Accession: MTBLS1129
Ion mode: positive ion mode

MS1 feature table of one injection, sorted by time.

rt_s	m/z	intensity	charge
118	263.596	1.9e4	2
118	306.541	1.1e4	2
118	612.075	5.4e3	-
119	305.086	9.3e3	-
119	590.124	6.1e3	1
119	315.547	4.8e3	-
119	328.693	6.3e3	2
119	452.096	5.8e3	2
119	282.119	4.3e3	-
119	265.080	8.0e3	-
119	220.023	7.4e3	-
119	509.219	6.7e3	2
119	328.698	5.1e3	-
119	376.173	4.2e3	-
120	376.169	4.0e3	1
120	519.742	4.3e3	-
121	364.876	5.0e3	-
121	586.318	4.2e3	-
121	88.953	2.3e4	-
121	273.955	2.2e4	-
121	198.941	1.5e4	-
121	88.023	1.1e4	-
121	280.096	7.3e3	-
121	100.113	6.4e3	-
121	601.094	5.6e3	-
121	77.038	5.5e3	-
121	297.923	5.5e3	-
121	458.861	4.9e3	-
121	298.039	4.6e3	-
122	370.729	7.3e3	2
122	381.718	4.9e3	2
122	387.130	4.7e3	2
122	304.662	4.4e3	2
122	274.965	4.2e3	-
122	427.223	1.1e4	2
122	386.683	5.3e3	-
123	257.975	1.2e4	-
123	438.740	5.4e3	2
123	390.186	5.3e3	-
123	255.598	4.5e3	-
123	258.130	4.0e3	-
123	472.240	2.1e4	1
123	564.242	8.4e3	1
123	301.599	6.2e3	2
123	247.128	5.8e3	-
123	137.045	5.1e3	-
124	276.181	3.8e3	-
124	169.045	6.7e3	-
124	295.128	5.2e3	-
125	346.677	1.0e4	2
125	395.906	9.2e3	3
125	396.237	5.7e3	3
125	272.933	6.5e3	-
125	390.190	6.0e3	-
125	340.147	4.1e3	-
125	318.166	1.1e4	2
125	298.045	4.3e3	-
125	145.001	4.1e3	-
125	469.720	4.0e3	2
126	290.944	1.1e4	-
126	274.965	4.4e3	-
126	289.654	5.9e3	2
127	233.077	8.6e3	1
127	320.854	8.3e3	3
127	231.910	4.3e3	-
127	201.130	4.3e3	-
127	220.117	1.9e4	1
127	195.122	1.2e4	-
127	366.699	5.7e3	2
128	300.689	4.9e3	2
128	310.178	4.6e3	1
129	803.412	7.0e3	1
129	424.194	2.6e4	2
129	413.201	5.6e3	2
129	402.208	5.3e3	2
129	432.178	4.3e3	2
129	247.128	1.4e4	-
129	450.262	5.7e3	2
130	118.122	6.9e3	-
130	279.092	6.8e3	-
130	185.022	1.5e4	-
130	257.979	1.2e4	-
131	231.907	5.1e3	-
131	408.884	1.4e4	3
131	384.844	4.1e3	-
132	70.013	6.7e3	-
132	368.206	4.7e3	2
132	612.818	3.9e3	2
132	207.111	6.7e3	-
132	378.211	5.3e3	-
132	298.042	4.2e3	-
132	201.043	3.8e3	-
132	239.966	8.0e3	-
132	389.238	5.8e3	1
133	543.277	7.5e3	1
133	432.701	5.5e3	2
133	482.759	4.5e3	2
133	257.975	1.1e4	-
133	297.169	6.0e3	2
133	228.100	5.8e3	-
133	334.159	5.8e3	-
134	365.213	1.3e4	2
134	243.181	6.1e3	-
135	302.195	3.0e4	1
135	485.358	1.8e4	1
135	257.979	1.1e4	-
135	243.184	5.9e3	-
135	231.907	4.9e3	-
136	545.284	7.0e3	1
136	229.152	9.9e3	-
137	460.718	4.3e3	2
137	449.729	4.1e3	2
137	521.236	6.5e3	1
137	659.328	5.6e3	1
137	280.095	3.8e3	-
138	239.149	9.1e3	-
138	201.109	4.6e3	-
138	353.219	4.0e3	-
138	136.062	1.8e4	1
138	320.079	7.4e3	-
138	230.141	5.5e3	-
138	360.018	4.0e3	-
138	375.189	1.1e4	-
139	142.976	1.6e4	-
139	139.018	1.4e4	-
140	346.223	1.1e4	1
140	276.181	7.1e3	-
140	348.176	5.8e3	1
140	243.184	2.7e4	2
140	229.155	1.3e4	-
140	273.071	5.7e3	-
140	289.049	3.4e4	-
140	188.318	3.3e4	-
140	143.073	2.8e4	-
140	159.092	2.8e4	-
140	132.081	2.4e4	1
140	117.058	2.4e4	-
140	115.053	2.2e4	-
140	130.064	1.6e4	1
140	142.065	1.4e4	-
140	243.044	1.3e4	-
140	373.000	1.3e4	1
140	306.038	1.2e4	1
140	447.136	1.2e4	1
140	302.080	8.9e3	1
140	145.084	8.9e3	-
140	160.077	6.3e3	-
140	341.011	4.9e3	-
140	391.013	4.3e3	-
140	311.031	4.1e3	-
140	193.520	4.0e3	-
141	227.078	1.9e4	1
141	284.071	8.4e3	-
141	796.294	8.0e3	1
141	622.328	7.1e3	-
141	389.205	5.2e3	1
141	622.073	5.0e3	2
141	359.211	4.6e3	2
141	290.056	4.2e3	-
141	329.193	3.9e3	3
141	261.143	5.7e3	-
141	474.755	2.4e4	2
141	485.745	1.3e4	2
141	590.313	4.3e3	-
142	376.173	3.8e3	-
142	734.300	2.5e4	1
142	386.629	2.1e4	2
142	486.668	6.0e3	2
142	405.602	4.1e3	-
143	577.261	2.5e4	1
143	441.332	1.1e4	-
143	475.499	6.2e3	-
143	633.332	5.8e3	3
143	145.002	3.8e3	-
143	281.113	7.9e3	-
143	272.936	7.5e3	-
143	682.254	5.7e3	-
143	139.986	4.4e3	-
143	114.091	4.3e3	-
143	534.290	5.6e3	3
144	400.971	4.0e3	2
144	437.261	2.5e4	2
144	448.250	4.8e3	2
144	459.243	4.5e3	2
144	456.236	3.9e3	2
145	261.143	1.1e4	-
145	390.185	6.5e3	-
146	362.190	7.1e3	-
146	431.205	5.9e3	2
146	339.165	4.9e3	-
146	384.771	4.5e3	2
146	718.306	4.4e3	1
146	378.630	4.0e3	2
146	442.558	3.9e3	3
146	305.157	3.1e4	1
146	283.175	1.2e4	1
147	686.317	1.3e4	1
147	257.979	1.1e4	-
147	362.636	7.1e3	2
147	155.155	2.2e4	1
147	316.212	2.0e4	1
148	272.933	8.8e3	-
148	279.092	7.1e3	-
148	328.701	6.8e3	2
148	231.907	5.5e3	-
149	202.014	7.2e3	-
149	437.728	4.7e3	2
149	301.119	1.5e4	1
149	384.771	1.5e4	2
149	424.896	3.9e3	3
150	174.021	5.7e3	-
151	269.126	9.3e3	-
151	344.182	4.5e3	-
151	88.954	2.3e4	-
151	280.098	8.2e3	-
151	151.035	7.1e3	-
151	77.039	5.1e3	-
151	375.183	3.9e3	-
151	167.012	2.0e4	-
151	585.372	1.2e4	1
151	272.936	8.9e3	-
151	126.989	4.6e3	-
152	407.220	3.6e4	1
152	120.080	8.1e3	-
152	169.046	7.5e3	-
152	274.965	4.3e3	-
152	231.907	5.5e3	-
152	429.201	4.4e3	-
152	510.585	5.6e3	3
152	295.128	5.0e3	-
153	130.159	1.7e4	1
153	551.281	1.3e4	2
153	327.200	2.1e4	1
153	344.227	1.5e4	-
153	396.174	5.1e3	-
153	396.872	4.3e3	3
154	349.184	3.6e4	1
154	530.779	5.2e3	2
154	282.907	4.1e3	-
154	147.091	4.9e3	-
154	637.307	8.4e3	3
154	644.634	6.3e3	3
154	653.325	5.7e3	1
155	358.198	9.4e3	-
156	472.288	4.7e3	2
156	236.073	4.3e3	-
156	246.170	8.8e3	-
156	718.931	4.5e3	-
156	719.070	4.3e3	-
156	710.078	2.5e4	-
156	828.090	2.0e4	-
156	710.220	1.9e4	-
156	660.915	1.1e4	-
156	660.628	8.3e3	-
156	621.449	8.1e3	-
156	770.566	8.1e3	3
156	621.326	7.4e3	-
156	621.195	6.6e3	2
156	993.705	6.3e3	-
156	710.505	5.9e3	-
156	578.304	5.8e3	-
156	578.431	5.6e3	-
156	827.756	5.5e3	1
156	599.781	5.3e3	2
156	993.304	5.0e3	1
156	679.212	4.8e3	-
156	993.904	4.8e3	-
156	661.206	4.7e3	-
156	792.241	4.5e3	-
156	924.679	4.0e3	-
156	679.356	3.9e3	-
156	670.923	3.9e3	-
156	924.877	3.9e3	-
157	709.937	2.6e4	-
157	709.794	1.8e4	-
157	828.422	1.4e4	-
157	827.923	1.3e4	3
157	770.735	1.1e4	-
157	660.774	1.1e4	-
157	621.574	7.3e3	-
157	993.503	6.9e3	-
157	709.651	6.6e3	1
157	771.069	5.8e3	-
157	652.806	5.6e3	2
157	679.066	5.2e3	-
157	792.078	4.9e3	-
157	834.415	3.9e3	3
157	710.367	9.2e3	-
157	745.416	1.1e4	1
157	392.186	6.0e3	2
157	373.215	4.5e3	2
157	399.521	3.9e3	3
159	190.089	4.3e3	-
159	350.111	4.0e3	2
160	393.209	3.0e4	1
160	371.226	1.3e4	1
160	231.907	5.7e3	-
160	388.253	2.9e4	1
160	593.907	4.2e3	-
160	594.107	4.0e3	-
161	667.093	8.3e3	-
161	666.843	5.6e3	2
161	699.108	5.1e3	2
161	282.907	4.6e3	-
161	699.355	8.3e3	-
161	387.155	4.5e3	-
161	414.740	4.3e3	2
161	336.192	4.2e3	1
161	215.125	1.5e4	-
161	272.186	1.3e4	-
161	543.616	1.2e4	3
161	450.250	4.7e3	2
162	147.091	1.3e4	1
162	328.159	9.2e3	2
162	441.183	8.6e3	1
162	450.502	4.6e3	-
162	777.633	3.9e4	2
162	948.209	1.8e4	2
162	759.573	1.2e4	-
162	948.965	1.1e4	-
162	787.372	9.6e3	2
162	830.596	6.5e3	-
162	830.397	6.3e3	-
162	787.117	6.0e3	2
162	766.361	5.8e3	-
162	830.797	4.9e3	-
162	330.203	4.7e3	-
162	830.199	4.5e3	1
162	766.963	4.4e3	-
162	630.305	4.1e3	-
162	630.099	4.0e3	-
163	759.171	3.4e4	-
163	758.775	3.2e4	1
163	948.460	2.7e4	1
163	759.372	2.2e4	-
163	758.572	1.2e4	-
163	766.564	8.1e3	-
163	947.961	7.0e3	-
163	793.377	6.7e3	-
163	437.865	6.6e3	3
163	766.757	6.5e3	-
163	957.949	5.2e3	2
163	346.199	4.2e3	-
163	957.697	4.1e3	2
163	793.580	5.8e3	-
163	793.186	4.3e3	-
163	587.321	1.3e4	2
163	749.122	6.6e3	2
164	749.371	9.7e3	2
164	736.359	3.8e3	-
164	358.712	5.3e3	2
164	736.161	5.2e3	-
164	491.931	6.5e3	3
165	272.933	9.9e3	-
165	437.236	3.0e4	1
165	415.252	8.9e3	1
166	463.163	1.6e4	1
166	300.199	8.5e3	2
166	263.138	5.1e3	-
166	599.389	2.1e4	1
166	218.151	6.0e3	-
166	360.236	5.0e3	-
166	343.130	2.0e4	1
167	507.934	4.5e3	3
167	397.226	5.0e3	2
167	274.968	3.9e3	-
167	248.223	1.6e4	-
167	481.500	6.2e3	2
168	481.745	7.4e3	-
168	481.495	7.3e3	2
168	328.223	5.5e3	1
168	455.225	4.0e3	3
169	215.092	4.8e3	-
169	695.039	7.0e3	3
169	478.268	5.0e3	2
169	578.305	4.3e3	3
170	439.167	9.5e3	1
170	695.367	8.0e3	-
170	476.305	3.9e4	1
170	481.261	2.3e4	1
170	459.281	5.6e3	-
170	463.691	4.9e3	2
170	888.431	4.5e3	1
171	282.903	4.0e3	-
171	272.936	9.7e3	-
172	239.969	1.1e4	-
172	565.604	4.2e3	3
172	526.308	4.1e3	2
172	335.318	4.0e3	-
172	469.750	2.8e4	-
172	469.501	2.4e4	2
172	625.665	1.2e4	3
172	470.251	5.6e3	-
173	393.200	1.3e4	2
173	393.452	1.1e4	-
173	523.933	7.5e3	3
173	516.310	6.5e3	-
173	520.805	5.5e3	1
173	282.903	4.0e3	-
174	520.332	3.2e4	1
